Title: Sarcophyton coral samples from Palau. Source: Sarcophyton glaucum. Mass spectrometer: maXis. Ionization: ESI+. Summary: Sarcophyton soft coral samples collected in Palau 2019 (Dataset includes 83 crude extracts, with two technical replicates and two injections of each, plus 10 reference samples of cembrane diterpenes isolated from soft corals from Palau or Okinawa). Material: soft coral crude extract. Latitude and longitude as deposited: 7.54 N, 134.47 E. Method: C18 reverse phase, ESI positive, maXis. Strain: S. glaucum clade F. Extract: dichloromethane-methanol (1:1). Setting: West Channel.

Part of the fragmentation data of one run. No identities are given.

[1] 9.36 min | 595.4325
m/z 337.169 [13] 338.195 [6] 339.183 [100] 340.187 [15] 341.197 [15] 343.215 [6] 357.197 [11] 592.438 [8] 593.418 [28] 595.441 [83].

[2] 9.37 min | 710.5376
m/z 184.052 [21] 388.274 [15] 390.290 [8] 452.275 [9] 454.293 [7] 644.523 [45] 645.527 [20] 646.534 [12] 708.522 [100] 710.536 [40].

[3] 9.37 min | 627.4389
m/z 207.155 [22] 339.184 [16] 341.198 [32] 369.195 [62] 371.211 [15] 624.036 [20] 624.519 [100] 625.435 [36] 625.522 [48] 627.443 [77].

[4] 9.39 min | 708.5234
m/z 184.052 [42] 388.276 [15] 390.290 [8] 452.279 [9] 644.524 [46] 645.527 [18] 646.537 [14] 705.506 [12] 706.508 [8] 708.523 [100].

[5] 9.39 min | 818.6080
m/z 104.076 [18] 184.052 [64] 635.537 [13] 759.533 [50] 760.537 [27] 798.596 [26] 799.598 [18] 815.586 [15] 816.604 [100] 818.609 [49].

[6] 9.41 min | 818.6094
m/z 104.075 [22] 146.956 [16] 184.052 [92] 635.537 [18] 759.533 [57] 760.535 [28] 798.592 [33] 799.596 [18] 816.602 [100] 818.609 [53].

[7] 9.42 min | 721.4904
m/z 184.052 [100] 185.054 [9] 465.258 [13] 469.309 [50] 470.314 [14] 493.271 [10] 569.454 [10] 577.553 [8] 718.566 [9] 719.492 [13].

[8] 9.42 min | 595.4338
m/z 219.080 [4] 339.183 [73] 340.187 [16] 341.197 [7] 357.195 [3] 505.307 [7] 506.310 [3] 592.672 [3] 593.418 [11] 595.432 [100].

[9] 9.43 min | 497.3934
m/z 107.055 [1] 123.017 [1] 181.027 [1] 254.031 [1] 309.096 [1] 365.159 [1] 371.250 [1] 421.220 [1] 495.383 [1] 497.393 [100].

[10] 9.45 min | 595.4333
m/z 289.127 [9] 305.125 [11] 339.183 [100] 340.187 [23] 341.198 [30] 505.310 [86] 506.313 [24] 561.378 [15] 593.418 [37] 595.432 [90].

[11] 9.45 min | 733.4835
m/z 182.036 [9] 184.053 [58] 321.304 [22] 339.183 [79] 340.186 [17] 361.264 [23] 730.453 [8] 730.503 [7] 731.555 [14] 733.481 [100].

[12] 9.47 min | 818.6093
m/z 104.076 [18] 184.052 [100] 635.537 [13] 759.534 [37] 760.538 [20] 798.596 [24] 799.597 [13] 815.585 [11] 816.603 [67] 818.609 [43].

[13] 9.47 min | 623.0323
m/z 369.196 [21] 371.214 [22] 393.964 [12] 413.969 [11] 455.985 [12] 475.989 [13] 477.986 [32] 540.004 [81] 558.014 [23] 623.032 [100].

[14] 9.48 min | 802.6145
m/z 104.076 [16] 132.074 [7] 178.085 [2] 184.052 [17] 185.054 [3] 186.055 [1] 415.316 [1] 799.643 [1] 800.607 [100] 802.616 [15].

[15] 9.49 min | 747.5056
m/z 124.972 [3] 184.052 [100] 185.055 [8] 493.275 [3] 495.289 [6] 496.298 [2] 688.553 [2] 744.593 [5] 745.594 [3] 747.506 [37].

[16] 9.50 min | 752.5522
m/z 184.052 [15] 361.263 [11] 432.303 [12] 496.302 [10] 613.553 [9] 688.549 [26] 689.552 [11] 749.511 [20] 750.523 [9] 752.549 [100].

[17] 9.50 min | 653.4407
m/z 293.173 [3] 337.167 [51] 338.170 [12] 397.192 [68] 398.194 [17] 532.506 [3] 593.417 [19] 594.422 [7] 650.534 [4] 653.440 [100].

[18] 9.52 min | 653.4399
m/z 293.175 [4] 337.167 [59] 338.171 [14] 353.199 [3] 397.191 [77] 398.195 [20] 399.202 [3] 593.417 [18] 594.420 [7] 653.439 [100].

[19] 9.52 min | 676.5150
m/z 133.074 [26] 157.076 [25] 159.093 [23] 175.090 [100] 203.087 [81] 211.129 [40] 269.175 [71] 297.173 [83] 424.281 [30] 612.495 [25].

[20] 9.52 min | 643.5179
m/z 262.238 [66] 263.242 [14] 280.250 [25] 341.198 [18] 500.480 [100] 501.483 [39] 518.491 [100] 519.495 [36] 520.503 [14] 641.443 [18].

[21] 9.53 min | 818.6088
m/z 104.076 [17] 146.956 [14] 184.052 [100] 635.538 [15] 759.533 [55] 760.536 [30] 798.596 [25] 799.600 [13] 816.602 [78] 818.609 [49].

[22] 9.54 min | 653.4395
m/z 293.174 [6] 337.167 [74] 338.171 [17] 397.191 [90] 398.194 [21] 399.203 [8] 514.496 [5] 593.418 [22] 594.419 [9] 653.440 [100].

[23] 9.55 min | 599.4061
m/z 299.185 [5] 319.222 [2] 323.187 [100] 324.190 [24] 325.194 [3] 341.199 [11] 343.217 [6] 596.437 [6] 597.448 [27] 599.407 [41].

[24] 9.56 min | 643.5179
m/z 262.238 [68] 280.250 [29] 339.183 [19] 500.480 [100] 501.482 [38] 502.490 [15] 518.490 [97] 519.492 [41] 520.500 [19] 641.433 [26].

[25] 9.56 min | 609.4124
m/z 84.994 [25] 297.194 [30] 350.167 [84] 351.168 [17] 357.196 [35] 381.196 [76] 382.200 [21] 606.415 [100] 607.419 [61] 609.417 [54].

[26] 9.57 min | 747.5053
m/z 184.052 [37] 185.054 [2] 313.262 [2] 491.259 [7] 492.260 [2] 497.306 [17] 498.309 [5] 744.590 [2] 745.593 [1] 747.505 [100].

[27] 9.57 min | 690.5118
m/z 374.295 [13] 375.300 [4] 438.296 [32] 439.298 [9] 440.296 [2] 626.512 [27] 627.517 [12] 628.519 [2] 687.485 [2] 690.511 [100].

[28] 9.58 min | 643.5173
m/z 262.238 [79] 263.241 [12] 280.250 [27] 500.479 [100] 501.483 [40] 502.491 [14] 518.490 [97] 519.494 [40] 520.505 [20] 641.438 [31].

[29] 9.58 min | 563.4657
m/z 109.070 [8] 135.090 [11] 149.106 [11] 215.161 [20] 233.173 [17] 282.266 [10] 307.217 [18] 313.263 [100] 314.265 [24] 561.412 [10].

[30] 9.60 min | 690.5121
m/z 374.295 [16] 375.298 [4] 376.308 [2] 438.296 [38] 439.298 [10] 440.296 [3] 626.513 [30] 627.517 [14] 628.520 [3] 690.512 [100].
